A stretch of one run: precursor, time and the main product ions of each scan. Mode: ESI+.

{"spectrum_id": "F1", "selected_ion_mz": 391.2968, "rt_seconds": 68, "Mz": [120.964, 149.025, 150.953, 180.064, 216.944, 223.062, 229.190, 232.933, 270.922, 277.222, 283.883, 289.121, 296.893, 299.853, 310.215, 318.896, 322.863, 329.885, 336.943, 343.186, 345.202, 346.179, 352.152, 354.895, 364.870, 389.188], "i": [34.3, 100.0, 18.2, 21.9, 36.5, 25.5, 27.7, 25.5, 33.6, 29.2, 35.0, 19.7, 26.3, 24.8, 22.6, 35.0, 25.5, 26.3, 4.4, 24.1, 17.5, 26.3, 20.4, 28.5, 34.3, 29.2]}

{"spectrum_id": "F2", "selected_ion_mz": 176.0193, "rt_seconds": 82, "Mz": [116.978, 120.926, 120.955, 121.953, 122.949, 138.952, 140.950, 148.947, 156.970, 157.955, 158.957], "i": [30.6, 23.1, 59.7, 26.9, 31.3, 100.0, 22.4, 32.8, 70.9, 18.7, 31.3]}

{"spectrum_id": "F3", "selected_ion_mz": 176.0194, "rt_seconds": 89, "Mz": [48.949, 92.919, 112.012, 115.953, 116.928, 116.986, 120.950, 122.948, 124.945, 134.974, 136.978, 138.963, 139.961, 140.989, 146.085, 150.958, 156.965, 157.978, 158.972, 164.960, 170.960], "i": [31.3, 32.1, 33.6, 38.1, 24.6, 39.6, 79.1, 20.9, 27.6, 34.3, 35.8, 82.1, 25.4, 18.7, 4.5, 23.9, 100.0, 26.9, 39.6, 42.5, 30.6]}

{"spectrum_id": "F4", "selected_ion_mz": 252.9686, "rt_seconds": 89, "Mz": [84.938, 96.943, 111.041, 113.992, 119.047, 130.935, 139.890, 156.971, 158.927, 160.915, 165.901, 166.957, 177.912, 179.938, 180.927, 183.903, 193.073, 198.931, 199.110, 199.917, 199.942, 203.916, 216.938, 218.865, 234.953, 235.937, 236.868, 236.954], "i": [6.6, 21.8, 24.9, 18.3, 25.9, 24.4, 17.8, 16.7, 17.8, 22.8, 23.4, 19.3, 17.3, 24.4, 15.2, 16.2, 20.8, 54.8, 17.8, 20.3, 17.8, 19.8, 54.8, 5.6, 100.0, 25.9, 17.8, 46.2]}

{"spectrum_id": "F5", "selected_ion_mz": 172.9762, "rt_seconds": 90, "Mz": [108.991, 116.930, 120.953, 120.974, 122.937, 129.104, 134.941, 138.949, 139.947, 142.055, 142.979, 144.827, 149.949, 156.960, 167.032, 170.918], "i": [36.5, 33.3, 61.1, 50.0, 36.5, 18.2, 100.0, 76.2, 27.8, 29.4, 34.9, 19.8, 26.2, 77.0, 4.8, 24.6]}

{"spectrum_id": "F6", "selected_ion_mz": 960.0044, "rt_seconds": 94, "Mz": [249.081, 335.221, 594.774, 683.668, 711.693, 740.790, 749.483, 775.378, 780.579, 811.548, 812.592, 957.959], "i": [21.2, 28.8, 25.4, 21.2, 28.8, 25.4, 100.0, 23.7, 12.7, 26.3, 19.5, 15.3]}

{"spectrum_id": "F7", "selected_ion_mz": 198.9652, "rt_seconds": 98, "Mz": [94.995, 116.933, 120.955, 122.955, 134.944, 138.955, 138.960, 139.960, 140.956, 141.962, 147.015, 156.963, 156.996, 157.960, 159.075, 159.115, 159.950, 160.991, 161.044, 174.972, 176.982, 179.984, 188.941], "i": [26.9, 18.7, 32.1, 24.6, 28.4, 26.9, 39.6, 44.8, 47.0, 20.2, 27.6, 100.0, 34.3, 24.6, 29.9, 26.9, 26.9, 23.1, 29.1, 65.7, 48.5, 26.9, 31.3]}

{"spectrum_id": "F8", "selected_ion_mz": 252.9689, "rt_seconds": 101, "Mz": [139.034, 141.960, 142.010, 156.988, 165.901, 166.970, 169.923, 182.911, 185.925, 190.916, 198.931, 200.927, 203.944, 208.075, 208.922, 213.932, 216.938, 217.945, 218.932, 221.941, 222.814, 234.949, 235.036, 236.904, 236.944, 236.981], "i": [20.7, 15.9, 11.4, 19.9, 22.8, 16.3, 21.9, 15.4, 13.8, 14.2, 57.7, 15.0, 16.3, 19.1, 11.4, 11.8, 36.6, 17.9, 8.5, 6.5, 11.0, 100.0, 19.5, 4.5, 13.0, 15.4]}

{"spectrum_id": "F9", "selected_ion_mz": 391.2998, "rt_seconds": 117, "Mz": [109.099, 122.032, 138.969, 149.023, 167.028, 194.095, 252.858, 270.860, 274.953, 292.900, 300.825, 306.764, 315.849, 316.847, 320.396, 323.238, 332.849, 335.155, 341.926, 342.858, 345.195, 352.787, 354.878, 370.890, 389.246], "i": [32.8, 20.9, 25.4, 100.0, 24.6, 24.6, 35.1, 26.9, 24.6, 28.4, 29.9, 26.9, 32.8, 19.4, 36.6, 24.6, 14.9, 25.4, 19.4, 26.9, 25.4, 17.2, 20.9, 28.4, 28.4]}

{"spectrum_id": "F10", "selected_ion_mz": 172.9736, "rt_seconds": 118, "Mz": [55.933, 98.956, 102.953, 116.935, 118.917, 120.953, 128.061, 129.063, 130.078, 133.979, 134.944, 138.949, 138.978, 140.015, 142.986, 156.962, 157.148], "i": [45.6, 63.3, 50.6, 45.6, 46.8, 59.5, 59.5, 19.0, 49.4, 50.6, 68.4, 84.8, 49.4, 16.5, 60.7, 100.0, 26.6]}

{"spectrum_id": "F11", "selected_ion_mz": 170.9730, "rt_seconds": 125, "Mz": [88.950, 90.894, 98.958, 100.957, 116.931, 126.060, 130.953, 134.944, 140.949, 152.950, 156.958], "i": [28.1, 23.7, 28.1, 39.5, 100.0, 27.2, 36.8, 68.4, 29.0, 33.3, 36.8]}

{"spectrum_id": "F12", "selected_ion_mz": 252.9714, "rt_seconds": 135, "Mz": [105.068, 115.053, 123.079, 124.085, 129.067, 136.905, 149.908, 155.933, 162.906, 169.944, 173.932, 188.974, 191.935, 196.903, 198.929, 200.909, 200.932, 204.935, 208.920, 216.941, 216.976, 217.936, 218.916, 228.107, 234.878, 234.952, 235.952, 236.944], "i": [27.9, 34.2, 25.3, 22.8, 20.3, 27.9, 27.2, 29.7, 21.5, 25.3, 32.9, 24.7, 31.0, 20.3, 36.7, 23.4, 26.6, 24.0, 22.8, 24.7, 29.1, 29.1, 26.0, 27.9, 27.9, 100.0, 20.3, 50.6]}

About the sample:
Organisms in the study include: Acropora, Porites
MS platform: maXis
Sample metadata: transect sample: E; setting: Starbuck island; method: maXis qTOF positive mode; extract: 70% methanol; material: coral or algae tissue disc
Study: Southern Line Islands Coral Interactions metabolome
